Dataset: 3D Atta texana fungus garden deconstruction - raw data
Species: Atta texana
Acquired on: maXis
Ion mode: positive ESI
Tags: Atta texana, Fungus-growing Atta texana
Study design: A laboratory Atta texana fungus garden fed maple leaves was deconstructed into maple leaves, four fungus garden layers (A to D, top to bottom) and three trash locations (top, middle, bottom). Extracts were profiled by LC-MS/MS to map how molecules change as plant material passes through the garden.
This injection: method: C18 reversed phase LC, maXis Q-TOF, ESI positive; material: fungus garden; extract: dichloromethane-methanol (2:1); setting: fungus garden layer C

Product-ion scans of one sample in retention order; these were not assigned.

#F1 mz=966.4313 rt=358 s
[141.090 <2> 164.079 <2> 172.106 <2> 187.109 <2> 198.082 <2> 221.085 <2> 229.115 <2> 233.154 <4> 235.169 <2> 249.185 <3> 265.180 <2> 266.185 <3> 293.075 <3> 300.059 <2> 307.147 <2> 321.201 <2> 335.058 <3> 404.257 <6> 405.266 <3> 415.241 <2> 447.220 <2> 464.277 <5> 465.288 <3> 621.271 <3> 644.009 <2> 666.322 <2> 727.369 <3> 786.382 <2> 787.374 <3> 846.384 <17> 847.393 <4> 906.406 <26> 907.408 <9> 963.500 <3> 964.510 <2> 966.430 <100>]

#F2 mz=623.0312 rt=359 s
[248.977 <4> 287.948 <5> 289.941 <8> 290.926 <5> 291.935 <4> 309.949 <4> 311.946 <4> 329.956 <4> 331.953 <10> 333.947 <4> 351.960 <11> 352.944 <5> 353.954 <5> 373.963 <5> 393.969 <24> 395.964 <5> 413.975 <17> 415.971 <16> 455.988 <22> 457.983 <6> 475.993 <23> 477.988 <40> 478.986 <4> 540.005 <100> 541.007 <11> 558.016 <36> 559.017 <4> 623.032 <89>]

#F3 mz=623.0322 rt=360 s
[125.989 <4> 245.935 <3> 269.933 <4> 287.946 <5> 289.942 <7> 290.926 <4> 291.938 <5> 329.959 <5> 331.951 <13> 333.952 <4> 351.958 <7> 352.943 <4> 353.955 <6> 373.962 <4> 393.971 <25> 395.965 <5> 413.977 <15> 415.971 <12> 416.956 <3> 455.985 <20> 457.981 <8> 475.992 <21> 477.988 <40> 478.985 <5> 540.006 <100> 541.008 <14> 558.017 <34> 559.021 <4> 623.031 <89>]

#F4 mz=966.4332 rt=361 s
[125.095 <7> 151.150 <6> 153.049 <6> 165.126 <8> 196.123 <7> 201.988 <7> 239.096 <5> 261.090 <6> 268.158 <10> 281.049 <6> 291.928 <7> 293.082 <6> 299.061 <8> 307.194 <7> 316.196 <7> 317.199 <6> 336.049 <7> 344.238 <8> 359.019 <6> 365.241 <6> 366.134 <7> 382.062 <7> 512.260 <6> 515.328 <6> 561.354 <6> 585.393 <6> 609.353 <7> 702.195 <6> 726.347 <10> 734.247 <7> 847.408 <6> 906.392 <19> 907.410 <17> 963.479 <7> 964.510 <6> 966.433 <100>]

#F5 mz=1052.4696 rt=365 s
[147.068 <4> 161.130 <5> 163.113 <5> 164.929 <4> 165.083 <4> 207.177 <4> 209.115 <4> 231.153 <4> 233.127 <5> 239.071 <4> 239.096 <6> 243.222 <4> 249.177 <5> 284.056 <4> 285.125 <4> 299.064 <5> 346.329 <8> 360.028 <4> 430.136 <4> 485.263 <4> 493.148 <4> 523.248 <5> 533.219 <4> 572.287 <4> 600.229 <5> 632.409 <4> 753.378 <5> 797.711 <4> 798.328 <4> 799.492 <4> 933.425 <9> 992.450 <25> 993.440 <4> 993.510 <5> 1050.630 <4> 1052.465 <100>]

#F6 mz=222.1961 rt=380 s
[105.054 <4> 115.051 <8> 123.079 <19> 124.083 <5> 126.086 <4> 136.088 <7> 137.094 <9> 138.140 <3> 149.088 <6> 151.109 <90> 152.113 <6> 153.117 <3> 161.093 <3> 161.124 <3> 163.107 <6> 166.134 <7> 167.086 <4> 170.107 <3> 173.096 <8> 177.128 <5> 178.136 <5> 179.081 <4> 179.142 <11> 180.100 <5> 188.120 <3> 191.007 <4> 191.104 <6> 191.136 <3> 207.171 <100> 208.177 <23> 222.199 <3>]

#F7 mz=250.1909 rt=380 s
[105.069 <2> 121.103 <3> 123.039 <2> 123.078 <5> 124.082 <3> 133.096 <3> 137.057 <4> 137.093 <7> 139.072 <4> 147.112 <2> 151.073 <35> 151.109 <36> 152.080 <7> 152.113 <5> 153.088 <4> 163.109 <3> 165.089 <6> 165.125 <4> 175.109 <2> 178.096 <7> 179.104 <100> 179.143 <4> 180.105 <11> 180.146 <4> 193.117 <7> 194.129 <14> 195.129 <3> 203.141 <6> 205.120 <6> 207.140 <4> 207.173 <31> 208.179 <2> 221.150 <32> 222.156 <8> 222.193 <2> 235.167 <2>]

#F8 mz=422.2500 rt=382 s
[113.058 <5> 114.054 <5> 123.119 <4> 126.084 <4> 132.080 <4> 133.099 <4> 135.115 <8> 147.114 <5> 159.077 <4> 166.087 <4> 182.971 <4> 203.142 <4> 206.118 <5> 207.187 <4> 210.127 <7> 246.922 <5> 250.104 <35> 251.085 <27> 252.108 <5> 254.151 <6> 269.098 <9> 278.092 <5> 280.159 <6> 281.178 <7> 298.228 <4> 300.195 <4> 310.125 <29> 362.229 <97> 363.232 <20> 380.281 <4> 381.225 <22> 382.240 <5> 389.283 <5> 406.305 <31> 407.317 <4> 422.251 <100>]

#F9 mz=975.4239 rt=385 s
[105.073 <5> 109.026 <9> 131.082 <5> 133.095 <5> 141.091 <5> 143.102 <5> 149.136 <5> 157.088 <5> 171.126 <5> 185.129 <6> 193.096 <5> 195.095 <5> 195.111 <8> 197.137 <6> 201.127 <5> 227.171 <5> 267.125 <5> 319.114 <6> 353.233 <11> 419.228 <5> 458.247 <5> 473.274 <5> 474.272 <5> 503.376 <5> 534.366 <5> 575.332 <5> 633.264 <5> 729.818 <5> 795.376 <5> 796.378 <6> 856.401 <9> 864.305 <5> 915.407 <18> 916.401 <17> 973.622 <5> 975.421 <100>]

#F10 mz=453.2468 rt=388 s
[95.084 <9> 107.082 <7> 113.050 <5> 130.065 <4> 133.064 <4> 133.097 <6> 134.106 <5> 137.093 <5> 139.067 <7> 147.115 <10> 148.112 <5> 157.084 <100> 158.088 <10> 161.123 <11> 163.113 <7> 173.124 <9> 175.110 <7> 177.167 <4> 187.146 <5> 199.093 <58> 200.094 <10> 203.145 <4> 203.176 <4> 205.088 <5> 205.135 <4> 216.137 <4> 226.164 <4> 259.115 <4> 281.090 <4> 283.162 <4> 324.204 <4> 341.108 <6> 344.162 <4> 414.803 <4> 435.349 <6> 453.241 <17>]

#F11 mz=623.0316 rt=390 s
[269.934 <4> 287.945 <4> 289.941 <6> 290.924 <4> 291.938 <5> 329.956 <4> 331.953 <11> 333.946 <5> 351.959 <10> 352.943 <4> 353.953 <5> 373.962 <5> 393.970 <22> 395.966 <6> 413.977 <15> 415.973 <13> 455.987 <20> 457.982 <5> 475.994 <20> 477.987 <37> 478.992 <4> 540.005 <100> 541.009 <12> 558.016 <36> 623.032 <85>]

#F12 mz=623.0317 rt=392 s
[247.929 <3> 269.937 <4> 274.930 <4> 287.947 <5> 289.943 <7> 290.927 <4> 291.936 <3> 311.946 <3> 329.957 <4> 331.954 <12> 333.945 <4> 351.959 <9> 352.942 <3> 353.954 <6> 391.973 <3> 393.970 <24> 395.966 <5> 413.976 <15> 415.973 <13> 455.986 <20> 457.982 <6> 475.993 <20> 477.989 <34> 478.991 <4> 540.007 <100> 541.009 <11> 558.018 <33> 559.018 <4> 623.032 <91>]

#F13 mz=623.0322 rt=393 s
[204.972 <3> 269.935 <5> 274.932 <3> 289.942 <7> 290.926 <4> 291.937 <4> 292.921 <3> 329.957 <4> 331.952 <12> 333.949 <3> 351.958 <7> 353.955 <4> 373.966 <5> 391.974 <3> 393.970 <23> 395.966 <4> 413.976 <17> 415.972 <13> 455.986 <22> 457.982 <6> 475.994 <26> 477.989 <36> 478.988 <5> 540.005 <100> 541.008 <11> 558.016 <36> 559.020 <5> 623.031 <83>]

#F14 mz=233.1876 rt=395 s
[133.097 <4> 147.113 <2> 159.117 <2> 161.094 <7> 161.133 <2> 162.097 <4> 175.113 <4> 184.125 <2> 187.111 <4> 189.125 <3> 201.126 <6> 202.127 <6> 203.140 <4> 217.156 <88> 218.160 <12> 233.188 <100>]

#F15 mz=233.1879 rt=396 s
[98.056 <2> 105.068 <2> 131.082 <3> 133.063 <4> 133.100 <5> 134.108 <3> 135.116 <2> 145.094 <3> 147.116 <3> 157.100 <3> 158.105 <2> 159.115 <5> 161.094 <7> 162.098 <3> 174.129 <2> 175.109 <4> 176.115 <2> 184.121 <2> 187.109 <3> 201.126 <10> 203.139 <4> 217.157 <100> 218.162 <16> 233.188 <82>]

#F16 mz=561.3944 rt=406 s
[107.089 <4> 109.099 <4> 137.096 <4> 145.107 <5> 152.047 <7> 160.119 <5> 161.127 <4> 177.094 <4> 193.043 <4> 195.002 <4> 196.066 <4> 209.130 <4> 220.183 <4> 225.107 <5> 231.062 <4> 239.128 <5> 245.168 <4> 253.188 <4> 255.132 <5> 258.141 <4> 265.152 <4> 269.180 <5> 286.222 <5> 292.196 <4> 333.309 <4> 337.104 <5> 339.316 <4> 341.141 <4> 351.102 <4> 366.246 <8> 368.263 <4> 509.242 <4> 545.340 <4> 547.324 <4> 559.397 <13> 561.399 <100>]

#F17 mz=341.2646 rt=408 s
[95.083 <4> 97.101 <4> 107.084 <10> 109.062 <4> 109.094 <3> 128.000 <5> 131.080 <3> 135.073 <4> 145.098 <5> 151.106 <5> 156.890 <4> 162.096 <4> 165.093 <3> 175.143 <6> 178.092 <4> 201.119 <3> 225.124 <4> 238.128 <4> 281.138 <4> 285.263 <3> 288.162 <3> 300.157 <4> 332.224 <4> 341.264 <100>]

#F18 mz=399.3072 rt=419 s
[130.056 <3> 145.098 <3> 147.115 <6> 149.131 <5> 161.132 <3> 173.125 <3> 176.154 <3> 177.126 <5> 186.100 <4> 187.109 <3> 187.151 <3> 189.164 <3> 191.171 <5> 200.087 <3> 216.181 <3> 223.000 <3> 226.059 <4> 229.110 <3> 233.181 <3> 257.078 <3> 272.242 <3> 286.109 <6> 311.192 <5> 324.218 <3> 329.255 <3> 356.201 <4> 397.234 <14> 399.307 <100>]

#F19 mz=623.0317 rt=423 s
[125.989 <6> 245.934 <4> 269.937 <5> 274.932 <4> 287.945 <4> 289.943 <7> 329.957 <4> 331.951 <13> 351.958 <11> 353.956 <4> 373.962 <5> 391.974 <4> 393.970 <24> 395.964 <5> 413.974 <17> 415.973 <14> 455.986 <23> 457.981 <9> 475.991 <20> 477.988 <43> 478.988 <4> 540.005 <100> 541.008 <13> 558.016 <38> 559.021 <5> 623.031 <95>]

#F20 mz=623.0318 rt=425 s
[125.989 <4> 204.971 <4> 269.937 <4> 287.945 <4> 289.941 <7> 290.927 <4> 291.937 <4> 309.951 <4> 329.956 <4> 331.951 <11> 351.961 <8> 353.954 <5> 393.970 <24> 413.978 <14> 415.971 <15> 455.987 <18> 457.982 <7> 475.993 <22> 477.989 <37> 478.989 <6> 540.006 <100> 541.008 <12> 558.016 <35> 559.020 <4> 623.032 <98>]

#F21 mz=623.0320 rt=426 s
[125.989 <4> 204.972 <3> 269.934 <7> 287.947 <5> 289.943 <7> 290.926 <7> 291.937 <5> 329.958 <6> 331.954 <13> 333.950 <4> 351.958 <11> 352.943 <4> 353.956 <5> 373.964 <5> 393.969 <22> 395.966 <4> 413.977 <16> 414.966 <4> 415.969 <15> 455.986 <23> 457.984 <7> 475.994 <26> 477.987 <35> 478.988 <5> 540.006 <100> 541.009 <12> 558.016 <31> 559.023 <5> 602.028 <3> 623.032 <90>]

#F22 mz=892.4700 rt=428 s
[98.093 <6> 109.099 <11> 131.078 <5> 166.133 <5> 196.072 <6> 198.105 <5> 225.039 <6> 249.147 <8> 251.131 <6> 267.156 <5> 272.973 <7> 292.207 <17> 320.199 <7> 321.203 <8> 338.212 <23> 354.244 <5> 356.219 <6> 363.242 <8> 393.276 <6> 398.231 <20> 399.233 <5> 415.281 <5> 416.229 <5> 419.212 <5> 439.302 <6> 458.256 <5> 468.217 <5> 515.340 <5> 539.312 <5> 667.326 <5> 773.389 <5> 832.444 <21> 833.476 <8> 834.454 <6> 890.524 <5> 892.469 <100>]

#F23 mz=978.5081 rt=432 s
[156.027 <6> 161.094 <9> 167.058 <5> 168.095 <7> 178.173 <7> 191.180 <5> 263.167 <6> 336.229 <5> 337.228 <8> 364.217 <8> 382.247 <6> 385.249 <6> 387.191 <7> 397.220 <5> 400.237 <8> 424.248 <10> 425.248 <7> 425.274 <9> 427.354 <6> 429.084 <6> 429.225 <9> 460.269 <7> 485.275 <6> 502.345 <5> 505.236 <5> 511.303 <11> 516.332 <5> 521.303 <5> 534.428 <6> 651.241 <5> 708.482 <5> 879.399 <6> 918.484 <18> 919.490 <14> 920.484 <6> 978.506 <100>]

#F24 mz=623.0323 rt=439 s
[289.943 <6> 331.954 <11> 351.960 <6> 393.970 <21> 413.977 <11> 415.973 <12> 451.212 <15> 455.986 <16> 457.980 <6> 465.229 <9> 466.233 <15> 475.993 <20> 477.988 <33> 492.214 <9> 493.258 <18> 494.263 <8> 503.244 <10> 504.246 <5> 521.253 <24> 522.258 <10> 523.232 <7> 537.250 <11> 538.256 <77> 539.260 <19> 540.006 <100> 541.008 <11> 547.234 <11> 558.017 <33> 559.022 <5> 565.244 <56> 566.249 <25> 567.255 <5> 581.275 <14> 607.254 <14> 608.260 <7> 623.031 <89>]

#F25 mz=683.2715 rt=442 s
[164.109 <6> 165.086 <8> 230.134 <5> 269.106 <5> 426.250 <8> 451.213 <12> 452.211 <7> 465.221 <19> 466.239 <20> 467.241 <6> 482.310 <6> 492.210 <10> 502.237 <6> 503.244 <21> 538.367 <7> 547.231 <8> 551.250 <7> 551.284 <7> 552.270 <7> 579.261 <13> 580.265 <11> 581.248 <10> 595.253 <15> 596.262 <75> 597.269 <12> 598.261 <10> 623.246 <41> 624.247 <23> 625.254 <12> 626.282 <6> 639.273 <6> 665.255 <8> 680.417 <9> 681.286 <5> 681.405 <7> 683.271 <100>]

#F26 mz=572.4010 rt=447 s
[117.088 <40> 118.093 <24> 150.021 <9> 175.131 <48> 177.155 <8> 186.127 <12> 205.117 <8> 222.108 <16> 223.097 <17> 233.175 <12> 234.180 <9> 248.130 <9> 255.152 <16> 266.130 <10> 291.217 <14> 297.095 <11> 313.201 <23> 331.208 <28> 353.254 <9> 354.227 <10> 371.246 <17> 389.250 <68> 390.250 <23> 445.270 <9> 447.292 <100> 448.289 <18> 487.321 <8> 503.322 <11> 505.334 <24> 506.339 <29> 510.365 <10> 545.369 <10> 561.356 <12> 563.376 <28> 564.376 <8> 570.385 <11>]

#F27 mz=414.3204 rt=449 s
[95.087 <4> 100.038 <7> 102.051 <29> 105.064 <3> 109.100 <4> 111.114 <4> 123.116 <5> 126.052 <11> 133.097 <7> 135.038 <3> 135.123 <4> 137.136 <5> 139.111 <4> 144.067 <5> 145.100 <4> 149.094 <3> 154.047 <28> 162.074 <18> 172.058 <100> 173.062 <15> 174.136 <3> 175.122 <3> 182.042 <4> 187.141 <3> 190.069 <10> 190.168 <4> 191.177 <9> 203.175 <5> 214.178 <17> 215.179 <7> 219.208 <5> 221.121 <6> 231.131 <4> 284.181 <11> 323.234 <3> 395.372 <3>]

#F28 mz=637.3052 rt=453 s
[107.084 <3> 147.115 <24> 161.125 <3> 189.165 <7> 239.047 <10> 260.985 <4> 283.109 <4> 337.020 <43> 338.025 <8> 393.085 <53> 394.091 <9> 449.149 <5> 467.195 <4> 469.116 <12> 491.207 <4> 525.184 <63> 526.184 <14> 527.184 <5> 537.248 <3> 547.226 <3> 548.241 <4> 552.275 <18> 553.265 <4> 561.249 <6> 575.264 <7> 576.381 <3> 577.262 <3> 579.253 <4> 581.243 <100> 582.246 <31> 583.248 <9> 606.276 <4> 607.252 <3> 621.266 <7> 635.282 <22> 637.298 <23>]

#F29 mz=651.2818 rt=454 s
[447.217 <1> 459.215 <1> 460.224 <2> 461.226 <2> 462.236 <1> 492.249 <1> 505.227 <1> 533.258 <3> 534.260 <1> 575.262 <1> 576.276 <1> 591.262 <9> 592.262 <4> 593.273 <21> 594.276 <8> 595.281 <2> 619.258 <1> 623.283 <1> 635.289 <1> 651.280 <100>]

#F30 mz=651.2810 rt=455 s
[446.201 <1> 447.210 <1> 460.228 <1> 461.232 <1> 462.239 <1> 473.226 <1> 491.217 <1> 492.236 <1> 505.224 <1> 520.247 <1> 533.254 <5> 534.259 <1> 575.269 <2> 591.259 <12> 592.264 <6> 593.276 <26> 594.278 <8> 595.283 <2> 619.254 <1> 620.264 <1> 623.290 <1> 635.287 <1> 649.259 <1> 651.280 <100>]
